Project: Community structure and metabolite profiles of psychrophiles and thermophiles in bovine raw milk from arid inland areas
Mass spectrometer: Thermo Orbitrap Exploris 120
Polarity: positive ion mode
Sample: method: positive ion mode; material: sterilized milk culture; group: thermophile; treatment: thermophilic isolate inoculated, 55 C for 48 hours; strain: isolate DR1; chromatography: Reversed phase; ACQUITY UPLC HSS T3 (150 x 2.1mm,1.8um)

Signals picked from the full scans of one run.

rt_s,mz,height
207,420.784,5.8e4
208,394.135,8.3e4
208,357.182,9.6e4
209,868.555,6.9e4
209,250.847,6.2e4
210,434.781,4.8e5
210,412.768,9.0e4
210,375.768,7.0e4
211,270.855,3.3e5
211,428.799,5.7e4
211,275.514,2.6e5
211,405.778,2.0e5
211,286.202,1.2e5
211,171.100,1.8e5
212,256.179,6.9e4
212,307.177,2.6e5
212,245.187,1.8e5
212,337.218,8.7e4
212,124.087,2.8e5
212,241.923,6.5e4
212,321.893,5.5e4
213,315.205,2.0e5
213,241.672,1.2e5
213,504.349,2.6e5
214,198.135,1.4e5
214,252.929,6.2e5
214,272.186,2.7e5
214,264.437,1.5e5
214,253.430,6.6e4
214,124.087,3.1e5
215,358.114,1.2e5
215,150.055,7.0e4
215,285.530,5.8e4
216,380.096,3.3e5
216,337.237,1.5e5
216,227.034,8.3e4
216,882.570,3.7e5
216,196.061,3.0e5
216,539.324,8.8e4
216,124.087,3.4e5
